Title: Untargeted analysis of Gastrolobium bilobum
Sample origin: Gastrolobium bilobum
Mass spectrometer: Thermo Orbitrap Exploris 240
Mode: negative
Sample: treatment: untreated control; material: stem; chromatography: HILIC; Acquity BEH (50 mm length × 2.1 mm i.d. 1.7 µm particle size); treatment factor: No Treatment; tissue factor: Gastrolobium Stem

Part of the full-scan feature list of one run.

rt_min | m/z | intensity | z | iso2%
0.48 | 431.1924 | 6.2e4 | - | -
0.48 | 252.9162 | 7.9e4 | - | -
0.48 | 474.0408 | 7.8e4 | - | -
0.48 | 191.0198 | 7.5e4 | - | -
0.48 | 332.8841 | 6.2e4 | - | -
0.48 | 297.1529 | 6.0e4 | - | -
0.48 | 197.8525 | 5.4e4 | - | -
0.49 | 134.8947 | 4.4e5 | - | -
0.49 | 382.8396 | 2.3e5 | - | -
0.49 | 136.8917 | 2.0e5 | - | -
0.49 | 338.8753 | 1.2e5 | - | -
0.49 | 194.0938 | 9.0e4 | - | -
0.49 | 279.9275 | 7.4e4 | - | -
0.49 | 219.9191 | 7.4e4 | - | -
0.49 | 360.9159 | 5.9e4 | - | -
0.49 | 87.0087 | 5.8e4 | - | -
0.49 | 159.9192 | 1.9e5 | - | -
0.49 | 299.8923 | 1.7e5 | - | -
0.49 | 283.9023 | 1.3e5 | - | -
0.49 | 263.9174 | 1.2e5 | - | -
0.49 | 294.0422 | 8.8e4 | - | -
0.49 | 420.1149 | 7.9e4 | - | -
0.49 | 256.0861 | 7.9e4 | - | -
0.49 | 130.9922 | 7.2e4 | - | -
0.49 | 201.0767 | 6.2e4 | - | -
0.49 | 182.9193 | 4.9e4 | - | -
0.49 | 394.1719 | 2.3e5 | - | -
0.49 | 278.0680 | 1.4e5 | - | -
0.49 | 405.0375 | 1.4e5 | - | -
0.49 | 163.8974 | 1.3e5 | - | -
0.49 | 206.9101 | 1.3e5 | - | -
0.49 | 190.8425 | 1.2e5 | - | -
0.49 | 228.9048 | 8.9e4 | - | -
0.49 | 231.8833 | 7.3e4 | - | -
0.49 | 135.8948 | 5.4e4 | - | -
0.50 | 377.1822 | 8.6e4 | - | -
0.50 | 435.1882 | 7.7e4 | - | -
0.50 | 325.1847 | 6.2e4 | - | -
0.50 | 273.8834 | 3.6e5 | - | -
0.50 | 420.0785 | 2.3e5 | - | -
0.50 | 227.0598 | 1.4e5 | - | -
0.50 | 177.9085 | 1.1e5 | - | -
0.50 | 103.9208 | 1.1e5 | - | -
0.50 | 212.9109 | 9.0e4 | - | -
0.50 | 266.9123 | 1.8e5 | - | -
0.50 | 188.9041 | 9.9e4 | - | -
0.50 | 202.0727 | 7.8e4 | - | -
0.50 | 248.9019 | 6.7e4 | - | -
0.50 | 194.9058 | 3.4e5 | - | -
0.50 | 390.1042 | 1.7e5 | - | -
0.50 | 222.8741 | 1.7e5 | - | -
0.50 | 246.8644 | 7.6e4 | - | -
0.50 | 99.9259 | 7.0e4 | - | -
0.51 | 241.8780 | 1.2e5 | - | -
0.51 | 432.1876 | 9.2e4 | - | -
0.51 | 310.8597 | 7.0e4 | - | -
0.51 | 249.9223 | 2.0e5 | - | -
0.51 | 226.8696 | 1.0e5 | - | -
0.51 | 333.8990 | 6.4e4 | - | -
0.51 | 363.1197 | 6.0e4 | - | -
0.51 | 385.8479 | 2.0e5 | - | -
0.51 | 389.0636 | 1.8e5 | - | -
0.51 | 387.8434 | 7.9e4 | - | -
0.51 | 242.9064 | 7.0e4 | - | -
0.51 | 474.0410 | 6.3e4 | - | -
0.52 | 448.1097 | 1.4e5 | - | -
0.52 | 376.0883 | 7.5e4 | - | -
0.52 | 216.8836 | 6.6e4 | - | -
0.52 | 411.1188 | 6.4e4 | - | -
0.52 | 119.9076 | 5.7e4 | - | -
0.52 | 221.8746 | 5.7e5 | - | -
0.52 | 244.9855 | 1.0e5 | - | -
0.52 | 223.8723 | 4.3e5 | - | -
0.52 | 222.8298 | 2.0e5 | - | -
0.52 | 418.0991 | 1.4e5 | - | -
0.52 | 426.1155 | 7.7e4 | - | -
0.53 | 224.8271 | 1.6e5 | - | -
0.53 | 170.8842 | 7.1e4 | - | -
0.53 | 155.8657 | 6.2e4 | - | -
0.53 | 385.1138 | 6.0e4 | - | -
0.53 | 226.8240 | 5.2e4 | - | -
0.53 | 213.8834 | 2.2e5 | - | -
0.53 | 229.9010 | 1.2e5 | - | -
0.53 | 197.8523 | 1.1e5 | - | -
0.53 | 195.8108 | 9.5e4 | - | -
0.53 | 153.8686 | 9.0e4 | - | -
0.53 | 199.8050 | 7.2e4 | - | -
0.53 | 165.8945 | 6.3e4 | - | -
0.53 | 261.8924 | 1.9e5 | - | -
0.53 | 299.8662 | 1.7e5 | - | -
0.53 | 197.8080 | 1.6e5 | - | -
0.53 | 195.8553 | 7.4e4 | - | -
0.53 | 420.1514 | 6.4e4 | - | -
0.53 | 255.8222 | 5.6e5 | - | -
0.53 | 257.8192 | 5.1e5 | - | -
0.53 | 259.8162 | 1.8e5 | - | -
0.53 | 297.8691 | 1.7e5 | - | -
0.53 | 194.8557 | 1.6e5 | - | -
0.53 | 196.8532 | 1.2e5 | - | -
0.53 | 366.8572 | 7.5e4 | - | -
0.53 | 188.8948 | 6.6e4 | - | -
0.53 | 203.0497 | 5.0e4 | - | -
0.53 | 315.8335 | 4.9e4 | - | -
0.54 | 207.9186 | 3.2e5 | - | -
0.54 | 157.0506 | 9.5e4 | - | -
0.54 | 198.8507 | 5.6e4 | - | -
0.54 | 201.0768 | 5.3e4 | - | -
0.54 | 301.8631 | 5.1e4 | - | -
0.54 | 352.0675 | 2.4e5 | 1 | -
0.54 | 99.9258 | 7.2e4 | - | -
0.54 | 91.0093 | 1.1e5 | - | -
0.54 | 116.0353 | 5.3e4 | - | -
0.54 | 355.1035 | 4.8e4 | - | -
0.54 | 289.0719 | 1.8e5 | 1 | -
0.54 | 191.8550 | 1.6e5 | - | -
0.54 | 335.0773 | 9.5e4 | - | -
0.54 | 339.8384 | 7.2e4 | - | -
0.55 | 145.0506 | 1.7e5 | - | -
0.55 | 141.8682 | 4.9e4 | - | -
0.55 | 136.8629 | 6.7e4 | - | -
0.55 | 185.8657 | 8.2e4 | - | -
0.55 | 225.9780 | 6.0e4 | - | -
0.55 | 142.9290 | 8.0e4 | - | -
0.55 | 227.0563 | 5.8e4 | - | -
0.56 | 431.1923 | 4.9e5 | 1 | -
0.56 | 447.1339 | 7.5e4 | - | -
0.56 | 239.0925 | 6.2e4 | - | -
0.56 | 132.8679 | 2.0e5 | - | -
0.56 | 197.8898 | 1.5e5 | - | -
0.56 | 224.8034 | 4.6e4 | - | -
0.56 | 499.1799 | 1.2e5 | 1 | -
0.56 | 143.0350 | 5.8e4 | - | -
0.57 | 421.1639 | 1.4e5 | - | -
0.57 | 231.9436 | 8.1e4 | - | -
0.58 | 275.9060 | 7.5e4 | - | -
0.58 | 316.9094 | 8.3e4 | - | -
0.58 | 265.8773 | 4.9e4 | - | -
0.58 | 316.7392 | 8.0e4 | - | -
0.58 | 188.8614 | 5.0e4 | - | -
0.59 | 175.9812 | 1.3e5 | - | -
0.59 | 191.9321 | 4.5e4 | - | -
0.59 | 93.0079 | 4.0e5 | - | -
0.59 | 396.1512 | 4.3e5 | - | -
0.60 | 379.1611 | 2.0e5 | 1 | -
0.60 | 167.8367 | 1.3e5 | - | -
0.60 | 173.0455 | 7.9e4 | - | -
0.60 | 139.0037 | 5.1e4 | - | -
0.60 | 447.1493 | 4.5e4 | - | -
0.60 | 247.9607 | 1.0e5 | - | -
0.60 | 157.9676 | 7.2e4 | - | -
0.60 | 173.9625 | 1.3e5 | - | -
0.60 | 168.9894 | 9.1e4 | - | -
0.60 | 190.9653 | 8.2e4 | - | -
0.60 | 397.1547 | 6.8e4 | - | -
0.60 | 98.9392 | 6.7e4 | - | -
0.60 | 163.0401 | 8.9e4 | - | -
0.60 | 514.3248 | 8.2e4 | - | -
0.60 | 404.1198 | 7.4e4 | - | -
0.60 | 182.9935 | 6.7e4 | - | -
0.60 | 290.0630 | 6.4e4 | - | -
0.61 | 369.1323 | 6.8e4 | - | -
0.61 | 387.1298 | 5.9e4 | - | -
0.61 | 217.1081 | 9.6e4 | - | -
0.61 | 75.0087 | 7.5e4 | - | -
0.61 | 188.9497 | 4.8e4 | - | -
0.61 | 187.9418 | 5.2e5 | - | -
0.61 | 89.0244 | 3.0e5 | - | -
0.61 | 388.0886 | 2.0e5 | 1 | -
0.61 | 185.0819 | 1.6e5 | - | -
0.61 | 161.0456 | 6.9e4 | - | -
0.61 | 231.9428 | 6.1e4 | - | -
0.61 | 201.0769 | 4.7e4 | - | -
0.62 | 235.9537 | 4.6e4 | - | -
0.62 | 169.8340 | 1.5e5 | - | -
0.62 | 386.8413 | 6.2e4 | - | -
0.62 | 171.9469 | 1.1e5 | - | -
0.62 | 165.0226 | 9.6e4 | - | -
0.62 | 344.9790 | 8.8e4 | - | -
0.63 | 233.9295 | 1.5e5 | - | -
0.63 | 300.1089 | 1.2e5 | - | -
0.63 | 507.1145 | 9.7e4 | 1 | -
0.63 | 346.1143 | 6.3e4 | - | -
0.63 | 226.9785 | 5.2e4 | - | -
0.63 | 440.1311 | 4.6e4 | - | -
0.64 | 163.9858 | 6.1e4 | - | -
0.64 | 199.8868 | 5.7e4 | - | -
0.64 | 227.0534 | 4.5e4 | - | -
0.65 | 197.9632 | 2.5e5 | - | -
0.65 | 68.9958 | 1.3e5 | - | -
0.65 | 227.0587 | 5.1e4 | - | -
0.65 | 102.0196 | 6.2e4 | - | -
0.65 | 171.0663 | 1.5e5 | - | -
0.65 | 215.0562 | 9.4e4 | - | -
0.65 | 177.9031 | 6.7e4 | - | -
0.65 | 451.2015 | 5.8e4 | - | -
0.66 | 146.0347 | 7.0e4 | - | -
0.66 | 251.0204 | 4.5e4 | - | -
0.66 | 394.1718 | 8.3e4 | - | -
0.66 | 89.0244 | 2.5e5 | - | -
0.66 | 163.8974 | 5.4e4 | - | -
0.66 | 336.8589 | 5.3e4 | - | -
0.66 | 215.8767 | 5.0e4 | - | -
0.66 | 281.0627 | 4.8e4 | - | -
0.66 | 170.8709 | 7.3e4 | - | -
0.67 | 93.0078 | 3.7e5 | - | -
0.67 | 540.0996 | 1.8e5 | - | -
0.67 | 433.2083 | 1.2e5 | 1 | -
0.67 | 171.8315 | 8.4e4 | - | -
0.67 | 377.1818 | 8.2e4 | - | -
0.67 | 75.0087 | 6.0e4 | - | -
0.67 | 132.0302 | 5.0e4 | - | -
0.67 | 450.1984 | 2.3e5 | - | -
0.67 | 159.0299 | 9.5e4 | - | -
0.67 | 478.1073 | 1.4e5 | - | -
0.67 | 297.1531 | 8.0e4 | - | -
0.67 | 223.0460 | 5.7e4 | - | -
0.67 | 325.0929 | 1.0e5 | - | -
0.67 | 118.9242 | 5.2e4 | - | -
0.68 | 213.0170 | 8.4e4 | - | -
0.68 | 341.0302 | 4.8e4 | - | -
0.68 | 477.1039 | 5.3e5 | - | -
0.68 | 240.0361 | 2.3e5 | - | -
0.68 | 177.0405 | 5.1e4 | - | -
0.69 | 93.0079 | 3.9e5 | - | -
0.69 | 375.0908 | 7.5e4 | - | -
0.69 | 115.9207 | 6.5e4 | - | -
0.69 | 236.9528 | 5.9e4 | - | -
0.69 | 541.1030 | 4.8e4 | - | -
0.69 | 291.0334 | 1.5e5 | - | -
0.69 | 295.1147 | 1.1e5 | - | -
0.69 | 79.0176 | 4.8e4 | - | -
0.69 | 383.1896 | 4.6e4 | - | -
0.69 | 188.9419 | 6.1e4 | - | -
0.69 | 133.9918 | 5.8e4 | - | -
0.69 | 232.1190 | 1.1e5 | - | -
0.70 | 223.0571 | 9.3e4 | - | -
0.70 | 227.0582 | 5.2e4 | - | -
0.70 | 170.8333 | 5.2e4 | - | -
0.71 | 206.0670 | 1.2e5 | - | -
0.71 | 335.8910 | 7.0e4 | - | -
0.72 | 273.8912 | 5.8e4 | - | -
0.72 | 223.9087 | 5.1e4 | - | -
0.72 | 293.1762 | 5.8e4 | - | -
0.72 | 285.9086 | 5.0e4 | - | -
0.72 | 146.9230 | 5.3e4 | - | -
0.73 | 102.9488 | 8.2e4 | - | -
0.73 | 349.8672 | 5.9e4 | - | -
0.73 | 160.8420 | 2.7e5 | - | -
0.73 | 420.0785 | 6.3e4 | - | -
0.73 | 431.1924 | 3.2e5 | - | -
0.73 | 194.9058 | 1.5e5 | - | -
0.74 | 213.8793 | 1.3e5 | - | -
0.74 | 325.1843 | 1.0e5 | - | -
0.74 | 233.9365 | 1.0e5 | - | -
0.74 | 175.0612 | 1.3e5 | - | -
0.74 | 499.1797 | 1.0e5 | 1 | -
0.74 | 144.9918 | 5.0e4 | - | -
0.74 | 421.1637 | 1.6e5 | - | -
0.74 | 432.1957 | 8.3e4 | - | -
0.74 | 101.9414 | 5.1e4 | - | -
0.75 | 232.9313 | 5.2e5 | - | -
0.75 | 225.0171 | 7.3e4 | - | -
0.75 | 181.0718 | 5.8e4 | - | -
0.75 | 272.0387 | 4.6e4 | - | -
0.75 | 301.0542 | 4.8e4 | - | -
0.75 | 350.0729 | 4.6e4 | - | -
0.75 | 229.9372 | 2.6e5 | - | -
0.75 | 134.8652 | 1.4e5 | - | -
0.75 | 286.9861 | 1.0e5 | - | -
0.75 | 250.0569 | 1.0e5 | - | -
0.75 | 199.8051 | 7.3e4 | - | -
0.75 | 209.0431 | 1.2e5 | - | -
0.75 | 195.8109 | 9.7e4 | - | -
0.75 | 255.9270 | 5.5e4 | - | -
0.76 | 162.8391 | 2.8e5 | - | -
0.76 | 161.0819 | 1.0e5 | - | -
0.76 | 164.8361 | 1.1e5 | - | -
0.76 | 153.8686 | 5.8e4 | - | -
0.76 | 155.8742 | 7.8e4 | - | -
0.77 | 367.0803 | 6.1e4 | - | -
0.77 | 357.1193 | 5.3e4 | - | -
0.77 | 192.9286 | 9.3e4 | - | -
0.77 | 227.0561 | 5.1e4 | - | -
0.77 | 300.1089 | 6.7e4 | - | -
0.77 | 394.0991 | 1.9e5 | - | -
0.77 | 326.9034 | 7.7e4 | - | -
0.78 | 377.1092 | 2.0e5 | 1 | -
0.78 | 173.0455 | 8.0e4 | - | -
0.78 | 189.9316 | 7.6e4 | - | -
0.78 | 115.9207 | 7.7e4 | - | -
0.78 | 172.8679 | 4.9e4 | - | -
0.78 | 131.0349 | 2.3e5 | - | -
0.79 | 249.9423 | 5.0e4 | - | -
0.79 | 180.0527 | 4.5e4 | - | -
0.79 | 299.9192 | 1.1e5 | - | -
0.79 | 216.0126 | 4.7e4 | - | -
0.80 | 93.0079 | 4.0e5 | - | -
0.80 | 180.8997 | 1.4e5 | - | -
0.80 | 188.9332 | 8.6e4 | - | -
0.80 | 131.0350 | 3.5e5 | - | -
0.80 | 182.8967 | 5.4e4 | - | -
0.80 | 230.9601 | 6.2e4 | - | -
0.80 | 96.0204 | 5.0e4 | - | -
0.81 | 185.0222 | 1.0e5 | - | -
0.81 | 263.0385 | 9.7e4 | - | -
0.81 | 101.0244 | 7.3e4 | - | -
0.81 | 415.0859 | 4.5e5 | 1 | -
0.81 | 342.8773 | 4.9e4 | - | -
0.81 | 339.0664 | 2.8e5 | - | -
0.81 | 338.0731 | 1.4e5 | - | -
0.81 | 212.0412 | 7.5e4 | - | -
0.82 | 348.1020 | 4.7e5 | - | -
0.82 | 128.9596 | 1.9e5 | - | -
0.82 | 101.9338 | 1.6e5 | - | -
0.82 | 149.0456 | 1.0e5 | - | -
0.82 | 301.0929 | 7.5e4 | - | -
0.82 | 363.0808 | 1.3e5 | - | -
0.82 | 258.9159 | 1.8e5 | - | -
0.82 | 465.0825 | 1.1e5 | - | -
0.82 | 102.9568 | 7.4e4 | - | -
0.82 | 431.0598 | 4.6e4 | - | -
0.83 | 365.0921 | 3.9e5 | - | -
0.83 | 227.0568 | 5.9e4 | - | -
0.83 | 93.0079 | 3.8e5 | - | -
0.83 | 366.0934 | 9.1e4 | - | -
0.83 | 82.9719 | 5.1e4 | - | -
0.84 | 248.8871 | 4.7e4 | - | -
0.84 | 119.9470 | 9.0e4 | - | -
0.85 | 129.9758 | 1.6e5 | - | -
0.85 | 285.0980 | 5.6e4 | - | -
0.85 | 135.0506 | 9.0e4 | - | -
0.85 | 362.1096 | 6.8e4 | - | -
0.85 | 262.9756 | 6.0e4 | - | -
0.85 | 299.0404 | 5.4e4 | - | -
0.86 | 134.8947 | 1.1e5 | - | -
0.86 | 231.9448 | 1.4e5 | - | -
0.86 | 249.0436 | 1.1e5 | - | -
0.86 | 388.0887 | 6.1e4 | - | -
0.86 | 248.9603 | 5.9e4 | - | -
0.86 | 298.0369 | 4.5e5 | - | -
0.86 | 345.1191 | 8.9e4 | - | -
0.86 | 180.0527 | 5.1e4 | - | -
0.86 | 172.0209 | 7.8e4 | - | -
0.86 | 287.1501 | 4.9e4 | - | -
0.87 | 233.9725 | 1.8e5 | - | -
0.87 | 233.9435 | 8.2e4 | - | -
0.87 | 93.0079 | 3.7e5 | - | -
0.87 | 198.0402 | 5.0e4 | - | -
0.87 | 170.0239 | 2.1e5 | - | -
0.88 | 88.0040 | 6.0e4 | - | -
0.88 | 498.0243 | 4.9e4 | - | -
0.88 | 227.0598 | 6.4e4 | - | -
0.89 | 194.9243 | 5.7e4 | - | -
0.89 | 80.0016 | 5.2e4 | - | -
0.89 | 394.0990 | 1.6e5 | - | -
0.89 | 187.0612 | 6.3e4 | - | -
0.89 | 281.0879 | 5.0e4 | - | -
0.89 | 79.0176 | 4.5e4 | - | -
0.89 | 153.8686 | 5.0e4 | - | -
0.90 | 197.8080 | 6.7e4 | - | -
0.90 | 294.9832 | 5.1e4 | - | -
0.90 | 98.9392 | 7.0e4 | - | -
0.90 | 305.9555 | 6.3e4 | - | -
0.90 | 57.9757 | 5.6e4 | - | -
0.90 | 279.0099 | 5.3e4 | - | -
0.90 | 377.1091 | 1.8e5 | 1 | -
0.90 | 131.0350 | 8.1e4 | - | -
0.90 | 172.0252 | 6.0e4 | - | -
0.90 | 273.0020 | 4.8e4 | - | -
0.91 | 274.0180 | 2.1e5 | - | -
0.91 | 288.9655 | 2.0e5 | 1 | -
0.91 | 381.0676 | 2.3e5 | 1 | -
0.91 | 289.9922 | 7.2e4 | - | -
0.91 | 257.0280 | 1.5e5 | - | -
0.92 | 315.0514 | 2.0e5 | - | -
0.92 | 100.0040 | 7.8e4 | - | -
0.92 | 341.0301 | 9.4e4 | - | -
0.92 | 245.0449 | 5.4e4 | - | -
0.92 | 137.0356 | 4.5e4 | - | -
0.92 | 241.0395 | 7.5e4 | - | -
0.92 | 159.0299 | 5.9e4 | - | -
0.92 | 356.9528 | 5.2e4 | - | -
0.92 | 177.0405 | 3.8e5 | 1 | -
0.92 | 91.0070 | 2.8e5 | - | -
0.92 | 491.1404 | 6.7e4 | - | -
0.92 | 246.9991 | 5.7e4 | - | -
0.93 | 228.0548 | 1.4e5 | - | -
0.93 | 313.0354 | 7.7e4 | - | -
0.93 | 213.0171 | 3.8e5 | - | -
0.93 | 102.9488 | 8.1e4 | - | -
0.93 | 185.0222 | 4.7e4 | - | -
0.93 | 314.0433 | 1.7e5 | - | -
0.93 | 215.0143 | 1.4e5 | - | -
0.93 | 72.9931 | 6.2e4 | - | -
0.93 | 340.0698 | 5.9e4 | - | -
0.93 | 291.0334 | 3.3e5 | - | -
0.93 | 223.0460 | 2.1e5 | - | -
0.93 | 301.0928 | 7.0e4 | - | -
0.93 | 433.2077 | 6.4e4 | - | -
0.93 | 168.0336 | 6.4e4 | - | -
